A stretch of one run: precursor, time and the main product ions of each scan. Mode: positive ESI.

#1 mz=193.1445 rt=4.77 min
84.079	100
82.066	75
83.072	68
119.049	59
188.916	48
156.101	41

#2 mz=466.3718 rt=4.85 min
466.376	100
463.792	44
464.298	30
415.145	27
260.103	26
263.146	25
271.892	24
235.116	24
149.092	23
409.960	23
405.165	22
420.325	21
306.211	20
374.334	20
233.177	20
428.122	20
130.092	20
159.098	20
286.256	20
142.157	19
275.208	19
340.969	18

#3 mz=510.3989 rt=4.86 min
510.397	100
286.268	15
418.361	11
391.198	7
508.405	7
87.048	6
270.236	6
177.117	6
245.226	5
413.026	5
342.214	5
327.182	5
95.087	5
265.178	5
219.060	5
493.357	5
133.083	4
171.137	4
396.221	4
399.231	4
343.132	4
508.318	4

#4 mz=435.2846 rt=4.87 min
435.282	100
433.255	11
228.125	11
298.059	10
374.325	10
348.758	9
403.109	9
177.113	9
181.123	9
235.154	9
317.090	8
289.248	8
409.197	8
416.748	8
351.212	8
198.071	7
347.968	7
255.215	7
139.055	7
417.185	6
200.240	6
381.266	6

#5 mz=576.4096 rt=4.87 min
576.406	100
408.219	66
407.205	36
228.118	25
409.218	19
371.176	17
287.147	15
400.309	13
376.235	13
133.089	13
488.359	12
177.163	12
519.208	11
289.164	11
334.178	11
155.076	11
299.156	11
471.770	10
243.116	10
288.146	10
380.187	9
332.174	9

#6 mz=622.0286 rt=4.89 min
622.029	100
452.243	82
620.428	78
453.252	33
193.045	20
287.140	18
400.307	18
444.337	17
451.243	16
288.132	15
331.176	15
243.117	14
413.981	13
489.359	13
351.954	12
488.353	11
134.076	11
371.971	11
540.009	10
87.049	10
274.923	10
269.994	9

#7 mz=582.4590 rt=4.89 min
582.457	100
133.084	14
388.341	14
580.401	8
432.373	8
557.270	7
567.264	7
344.322	7
565.447	6
336.233	6
573.569	6
360.300	6
345.209	6
509.250	6
208.118	5
385.087	5
390.116	5
328.151	5
465.224	5
504.360	5
398.824	5
574.237	5

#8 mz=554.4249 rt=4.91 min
554.429	100
538.351	27
552.408	20
133.084	19
386.242	17
209.122	17
101.063	16
321.101	16
351.171	16
514.339	16
416.203	15
529.777	15
255.082	14
493.315	14
335.304	14
348.216	13
507.402	13
452.267	13
519.279	13
165.093	13
536.419	13
260.192	12

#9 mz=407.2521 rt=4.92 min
212.235	100
407.252	50
389.237	22
213.239	21
256.263	11
330.981	10
333.177	10
123.123	10
255.210	9
238.993	9
89.057	9
388.173	9
390.237	8
183.170	7
405.238	6
284.994	6
259.145	5
405.302	4

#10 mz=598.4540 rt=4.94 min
598.457	100
177.108	58
133.087	57
89.057	48
193.049	28
418.361	24
374.338	23
216.091	23
281.117	22
143.083	22
170.088	22
134.085	21
206.054	20
595.887	20
307.179	19
221.143	18
541.236	18
237.082	16
379.189	16
596.440	16
420.112	16
305.155	15

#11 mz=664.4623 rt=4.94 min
496.275	100
243.117	50
662.446	50
622.048	47
287.142	42
620.017	35
415.197	35
443.318	35
488.349	28
408.205	27
233.087	27
100.989	26
370.236	26
244.116	26
553.765	26
400.293	25
524.982	24
428.682	22
288.143	21
322.180	21
134.088	21
380.150	21

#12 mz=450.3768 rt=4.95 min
450.377	100
212.235	34
213.239	6
221.151	5
109.106	3
389.101	3
371.131	3
429.172	3
161.112	3
221.041	3
319.134	2
221.125	2
403.277	2
385.304	2
395.264	2
379.269	2
432.354	2
448.352	2
197.131	2
367.368	2
242.194	2
406.791	2

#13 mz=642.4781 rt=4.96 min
642.473	100
89.060	31
462.373	29
87.042	22
639.353	22
640.461	22
133.085	21
418.165	20
219.059	20
266.255	20
325.135	20
315.157	19
385.115	19
135.092	19
147.063	19
281.095	18
441.102	18
313.123	18
117.086	15
264.038	15
580.991	15
102.060	15

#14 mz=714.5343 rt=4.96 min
714.528	100
193.051	30
353.162	15
388.342	15
177.115	14
401.101	14
208.102	13
308.200	13
103.040	13
310.149	11
351.232	11
238.251	11
300.290	10
408.993	10
477.397	10
281.097	10
526.162	10
228.113	9
673.277	9
167.102	9
463.964	9
460.290	8

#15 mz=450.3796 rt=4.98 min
212.236	100
450.380	85
177.146	17
271.155	15
431.192	15
300.287	14
417.116	13
356.158	12
200.940	12
263.120	12
408.182	12
245.966	11
229.047	11
273.156	10
352.151	10
413.199	10
171.096	9
247.159	9
415.105	9
213.242	9
261.140	8
331.171	8

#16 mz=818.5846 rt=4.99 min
818.585	100
462.374	9
226.253	9
197.157	8
551.436	8
507.410	8
198.948	7
131.066	7
347.022	7
409.177	7
765.144	7
812.102	7
594.156	6
627.442	6
261.182	6
530.833	6
365.293	6
177.112	6
329.222	6
692.060	6
761.123	6
226.161	6

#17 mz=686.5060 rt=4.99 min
177.108	100
161.124	54
686.508	52
413.088	46
227.094	44
193.052	44
337.048	41
301.228	40
508.275	40
357.161	39
649.292	37
430.121	36
515.912	35
133.083	34
189.152	33
395.093	33
479.265	33
511.292	32
322.130	30
117.090	29
509.851	29
518.047	29

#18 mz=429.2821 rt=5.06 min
429.279	100
385.080	12
133.081	9
323.100	8
313.072	8
103.075	8
395.273	7
145.097	7
388.237	7
314.079	7
251.053	6
290.144	6
205.105	6
219.166	6
301.127	6
233.145	6
183.044	5
311.251	5
256.209	5
371.219	5
427.383	5
342.055	5

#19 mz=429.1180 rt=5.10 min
429.116	100
385.110	45
193.046	32
237.071	17
341.065	14
193.081	14
281.097	12
359.084	12
297.036	10
177.125	10
313.091	10
139.109	10
359.062	9
357.163	9
324.959	8
304.147	8
409.257	8
262.118	8
395.161	8
411.354	8
376.943	7
286.129	7

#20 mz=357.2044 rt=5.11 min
357.208	100
309.265	71
183.077	60
129.023	59
210.863	59
339.203	57
248.246	56
331.302	56
355.160	56
355.275	55
239.105	54
187.044	52
301.216	50
355.245	42
298.248	39
341.235	34
273.907	28
272.801	27
267.111	22
319.209	19
82.942	15
275.129	11

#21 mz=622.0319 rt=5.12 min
622.028	100
226.914	13
540.029	12
243.119	10
221.140	10
383.106	9
129.054	9
201.122	9
309.944	9
568.906	9
289.942	8
351.948	8
475.988	8
217.134	7
279.104	7
396.949	7
250.984	7
435.222	7
528.098	7
399.202	7
176.955	7
235.153	7

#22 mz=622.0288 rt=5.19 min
622.031	100
393.968	11
619.398	10
437.185	8
620.379	7
357.200	7
336.943	7
415.969	6
127.075	6
194.051	6
87.043	6
473.149	6
206.050	6
184.040	6
177.110	5
502.297	5
161.114	5
223.151	5
254.937	5
208.130	5
281.903	5
331.957	5

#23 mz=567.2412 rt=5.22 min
567.241	100
437.189	49
133.084	31
150.126	25
521.323	25
109.067	25
87.042	23
145.099	22
202.915	22
202.998	22
269.160	21
290.105	20
141.123	20
278.072	19
416.309	19
221.144	16
291.217	16
153.097	15
309.201	15
233.039	14
520.317	14
339.068	14

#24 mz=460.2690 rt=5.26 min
415.211	100
119.085	72
460.271	52
416.214	22
120.089	22
251.128	10
281.137	10
203.175	9
457.275	9
441.267	8
419.116	8
417.245	8
266.033	7
415.685	7
189.151	6
414.282	6
163.147	6
192.137	6
398.893	6
315.121	6
362.144	6
144.110	6

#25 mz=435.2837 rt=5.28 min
435.280	100
417.271	50
418.288	21
322.801	15
433.294	12
199.068	12
419.275	10
121.038	10
310.223	9
332.269	9
270.066	8
139.046	8
433.367	8
369.255	7
292.226	7
119.085	7
416.278	6
395.182	5
433.330	5
353.194	4
357.171	3
251.090	2

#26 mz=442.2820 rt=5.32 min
212.238	100
362.327	78
156.139	38
271.205	36
203.095	33
151.102	31
349.976	29
213.240	26
240.141	26
246.162	26
275.156	25
278.100	25
362.186	25
177.119	24
318.305	23
321.147	23
352.192	23
304.206	23
329.269	23
341.212	23
236.098	22
396.182	22

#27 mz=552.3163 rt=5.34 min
472.367	100
310.229	92
473.377	47
347.219	46
537.292	30
371.097	26
472.495	23
324.135	23
550.622	22
550.262	21
437.924	20
311.264	20
373.185	20
473.340	19
307.181	19
341.261	19
447.363	19
299.349	17
413.110	17
325.139	16
267.199	15
527.487	15

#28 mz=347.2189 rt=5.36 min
347.220	100
345.202	11
107.070	8
110.103	8
287.201	8
249.040	7
250.136	7
188.137	7
195.097	6
175.152	6
285.180	6
327.240	6
304.252	6
309.253	5
219.205	5
243.172	4
240.858	4
261.195	4
209.131	4
289.220	4
230.092	3

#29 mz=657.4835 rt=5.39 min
640.474	100
641.474	82
446.344	57
402.316	46
490.375	33
314.265	31
534.413	25
358.297	21
403.337	19
655.368	17
491.376	16
655.446	14
534.381	14
339.206	13
622.451	13
536.407	12
402.476	12
359.216	12
654.457	12
233.170	12
319.183	12
447.376	11

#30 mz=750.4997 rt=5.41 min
750.497	100
226.214	14
458.095	13
90.060	12
217.105	11
281.242	11
413.298	11
610.346	11
133.087	10
271.233	10
324.289	10
275.162	9
745.383	9
313.873	9
353.082	9
583.822	9
649.276	9
748.456	8
454.008	8
501.297	8
435.360	8
258.101	8

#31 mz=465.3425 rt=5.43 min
226.215	100
227.220	17
282.188	7
157.120	6
373.223	4
157.146	3
409.155	3
158.126	3
132.098	3
215.172	3
87.039	3
228.215	3
218.095	2
268.242	2
233.069	2
303.193	2
305.218	2
147.122	2
154.061	2
235.243	2
287.148	2
420.315	2

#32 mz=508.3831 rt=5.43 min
226.215	100
508.382	46
227.217	13
464.355	11
147.101	4
270.250	4
206.135	3
201.133	3
326.220	3
269.175	3
395.286	3
497.369	3
81.069	3
161.022	3
505.411	3
99.080	2
133.090	2
412.266	2

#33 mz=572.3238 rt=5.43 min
289.145	100
226.215	40
553.424	33
330.162	26
552.424	25
120.956	18
221.114	14
291.147	13
227.216	10
436.268	10
225.165	10
225.122	9
117.090	8
507.311	8
371.245	8
554.408	8
303.142	8
233.138	8
331.182	8
547.349	7
535.275	7
447.244	7

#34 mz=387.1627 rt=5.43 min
341.127	100
364.146	53
323.121	34
359.137	27
382.155	25
113.051	22
218.974	20
190.948	19
351.230	19
154.931	19
185.141	18
363.225	18
370.288	15
166.162	15
195.955	15
213.976	15
344.869	15
183.123	14
279.242	14
316.266	13
353.310	13
301.211	13

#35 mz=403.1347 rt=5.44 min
380.117	100
211.931	78
398.125	74
241.123	59
401.237	58
377.100	52
362.106	52
113.960	51
213.933	51
257.115	50
296.684	47
301.176	47
318.661	42
143.002	40
239.108	39
229.933	37
275.974	37
381.103	37
387.280	35
300.158	35
234.952	32
375.109	32

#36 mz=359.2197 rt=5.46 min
359.224	100
341.211	28
255.209	19
271.113	12
341.081	11
135.109	8
339.227	8
342.210	8
133.097	7
160.052	6
289.212	6
211.149	6
326.189	5
357.196	5
211.172	2
112.074	2

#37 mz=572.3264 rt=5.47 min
289.143	100
133.087	20
330.171	12
120.956	11
359.273	11
211.156	10
193.046	10
331.179	10
375.207	10
315.189	10
514.255	10
535.409	10
510.435	9
387.738	9
367.200	9
311.126	9
226.221	9
289.197	8
568.860	8
164.076	8
315.161	8
432.159	8

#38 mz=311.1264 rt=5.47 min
311.125	100
295.234	23
85.099	13
210.164	9
295.176	9
241.109	8
142.939	8
267.178	8
249.141	7
270.311	7
285.187	6
269.220	6
97.095	5
275.196	4
98.995	3

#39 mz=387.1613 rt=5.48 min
341.131	100
364.142	59
136.928	42
305.131	37
323.113	33
261.178	32
387.158	32
382.162	27
81.067	25
228.891	22
199.149	20
172.941	18
365.146	18
369.176	16
347.147	16
359.110	16
383.158	15
306.110	15
371.184	15
99.120	15
278.128	14
367.884	14

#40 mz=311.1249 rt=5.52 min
269.898	100
267.157	94
274.935	92
141.088	88
228.106	88
241.046	81
295.239	80
139.107	74
121.101	58
112.073	57
113.131	57
142.934	54
267.235	49
309.191	37
237.109	32
267.809	15

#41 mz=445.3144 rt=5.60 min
445.311	100
303.149	13
250.232	12
241.238	12
177.067	10
374.178	10
405.132	10
264.185	9
393.214	9
281.267	9
413.276	9
409.229	9
442.335	9
371.216	8
279.821	8
254.997	8
325.225	7
425.195	7
398.173	7
359.674	7
327.193	7
379.308	7

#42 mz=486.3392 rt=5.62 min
486.344	100
484.385	29
388.767	21
378.747	20
357.176	20
175.092	16
303.131	16
467.361	16
129.087	15
146.021	15
199.083	14
384.739	14
441.260	14
483.296	13
203.049	13
101.096	12
411.177	12
304.236	12
366.750	11
432.084	11
280.844	11
235.136	10

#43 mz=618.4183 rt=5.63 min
618.414	100
616.462	4
371.972	4
558.013	3
468.222	3
372.114	3
303.192	3
358.681	3
221.128	3
600.054	3
616.087	3
311.938	3
342.178	3
574.906	3
472.313	2
249.170	2
357.212	2
168.108	2
372.719	2
319.230	2
404.336	2
263.171	2

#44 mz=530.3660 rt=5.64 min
530.367	100
527.274	12
117.086	11
511.382	10
261.087	10
280.137	10
99.071	10
205.158	10
497.174	10
527.330	9
483.787	9
133.082	9
498.314	9
228.117	8
329.200	8
528.354	8
325.131	8
397.773	8
431.121	7
528.411	7
267.196	7
471.120	7

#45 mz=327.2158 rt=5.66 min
265.225	100
311.164	97
239.990	87
207.050	82
281.820	80
151.142	77
325.160	74
211.207	70
221.147	58
294.683	54
258.057	49
293.186	47
243.825	43
325.200	36
295.701	27
149.870	16

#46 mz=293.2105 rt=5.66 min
293.209	100
201.080	31
258.200	29
273.987	24
269.943	16
215.109	14
164.083	13
278.164	6
239.127	6
273.796	4
276.035	4
289.124	4

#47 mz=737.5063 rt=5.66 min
737.507	100
735.478	11
161.118	11
177.112	11
326.185	9
305.133	8
397.175	8
240.237	8
734.563	8
680.861	7
726.362	7
194.052	7
673.260	7
365.232	6
346.213	6
147.097	6
329.182	6
581.329	6
589.381	6
395.333	6
593.325	6
546.099	6

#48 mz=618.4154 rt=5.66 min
618.413	100
103.052	18
616.368	15
281.705	14
188.114	14
228.931	14
371.973	13
257.134	13
615.431	13
109.098	12
540.000	11
616.477	11
491.293	10
331.221	9
537.322	8
87.044	8
520.327	8
441.148	8
441.323	8
224.940	7
261.106	7
565.307	7

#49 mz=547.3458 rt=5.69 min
545.376	100
229.128	49
130.102	46
228.117	43
541.082	43
533.316	42
545.326	42
199.162	42
341.206	41
255.137	38
330.234	37
97.061	35
298.044	35
154.074	32
101.059	31
503.156	29
433.285	28
544.340	27
411.203	26
171.101	25
236.133	25
466.349	24

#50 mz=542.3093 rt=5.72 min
228.116	100
157.120	31
540.409	29
503.319	28
524.388	27
229.130	24
133.084	22
284.818	21
196.091	20
197.132	20
99.081	17
210.122	17
459.327	17
175.136	17
130.085	16
333.178	15
457.736	15
500.348	14
215.155	13
271.246	13
421.983	13
523.385	13

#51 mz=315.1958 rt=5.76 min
187.111	100
231.134	73
197.136	61
236.151	44
271.227	41
149.090	40
167.105	39
193.099	38
109.043	37
233.228	36
313.217	34
295.186	32
161.135	29
209.160	29
157.050	26
297.259	24
201.121	17
172.082	13
102.050	11
175.057	8
260.242	7

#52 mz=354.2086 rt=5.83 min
313.181	100
331.192	68
99.113	47
217.125	47
318.226	46
319.221	46
314.192	45
131.085	44
245.239	44
273.222	43
331.304	43
263.097	42
297.202	38
93.034	35
210.221	34
91.053	33
302.216	31
352.306	28
257.223	25
352.247	23
185.025	23
247.199	17

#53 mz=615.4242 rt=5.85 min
341.206	100
297.199	95
342.208	22
270.249	13
298.209	10
319.224	8
382.231	7
158.092	7
187.125	7
298.174	7
603.881	7
234.167	6
341.275	6
437.234	6
133.085	6
595.385	6
110.069	5
281.154	5
553.439	5
317.269	5
261.217	5
287.185	5

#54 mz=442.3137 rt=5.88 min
442.312	100
378.166	21
404.171	15
201.166	14
247.134	14
203.143	13
319.226	13
356.188	13
410.170	13
191.173	12
211.206	12
257.223	12
400.142	12
407.300	11
425.346	11
407.248	10
270.240	9
380.295	9
363.292	9
364.962	9
85.097	8
326.242	8

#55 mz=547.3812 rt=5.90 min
547.382	100
228.119	51
177.113	21
175.093	19
545.339	13
299.170	11
111.076	11
279.143	10
437.230	10
219.098	10
216.161	9
174.124	9
267.150	8
527.003	8
235.113	8
176.103	8
235.165	8
247.149	8
437.279	8
539.271	8
229.095	8
423.077	8

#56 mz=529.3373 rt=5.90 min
133.085	100
228.122	67
177.108	65
212.155	61
428.330	55
327.200	51
429.373	50
470.164	45
377.138	44
526.339	44
250.186	43
372.827	41
469.246	40
255.068	38
312.222	38
415.244	38
413.278	38
261.132	37
409.175	37
527.797	36
525.281	35
189.103	35

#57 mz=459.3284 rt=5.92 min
459.333	100
130.090	7
441.328	7
146.092	6
138.908	6
173.130	6
113.059	6
186.090	6
327.137	5
227.134	5
341.216	5
253.201	5
166.085	5
457.380	5
250.007	5
117.049	5
411.299	4
192.182	4
323.200	4
188.153	4
401.202	4
103.076	4

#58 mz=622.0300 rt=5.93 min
622.029	100
619.306	21
540.019	9
133.088	9
593.699	8
319.227	8
306.723	8
184.109	8
475.989	7
558.008	7
620.338	7
103.041	7
180.126	7
477.979	7
363.266	7
182.059	7
300.191	7
449.174	7
147.097	7
267.168	7
558.048	6
175.100	6

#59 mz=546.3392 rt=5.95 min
228.120	100
544.379	68
229.127	11
397.174	5
226.104	5
263.212	5
419.710	5
544.326	5
185.039	5
121.098	5
375.179	5
380.706	5
469.415	4
229.043	4
544.272	4
141.087	4
337.719	4
390.994	4
527.234	4
484.141	3
330.219	3
393.184	3

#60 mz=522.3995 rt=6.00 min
240.231	100
522.400	62
478.374	14
241.233	10
479.376	2
212.243	2

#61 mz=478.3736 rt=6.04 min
240.230	100
478.375	38
241.236	15
434.348	15
212.236	7
434.391	4
393.148	4
177.108	3
399.159	3
269.181	3
399.313	3
450.387	3
435.346	3
105.067	3
398.164	2
107.088	2
223.057	2
400.307	2
99.045	2

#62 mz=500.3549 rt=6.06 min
500.355	100
228.118	5
498.336	4
481.365	3
480.368	3
498.795	2
133.082	2
99.084	2
435.180	2
310.205	2
231.193	2
299.208	2
492.770	2
460.182	2
214.126	2
498.404	2
230.128	2
147.100	2
409.322	2
404.332	2
333.241	2
481.406	2

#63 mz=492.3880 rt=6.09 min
254.245	100
492.388	49
255.252	20
219.155	5
413.176	5
490.805	5
133.065	5
133.084	5
449.165	5
468.263	5
458.248	5
490.251	5
393.176	5
173.026	4
448.383	4
381.153	4
448.213	4
129.089	4
377.274	4
427.325	4
471.345	4
424.173	4

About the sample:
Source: Homo sapiens
Mass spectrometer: maXis
Study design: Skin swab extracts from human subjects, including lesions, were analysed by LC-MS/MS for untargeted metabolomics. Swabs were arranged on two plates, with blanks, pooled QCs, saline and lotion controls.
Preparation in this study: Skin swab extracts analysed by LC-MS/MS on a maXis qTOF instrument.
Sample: material: skin swab extract
Data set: skin swabs
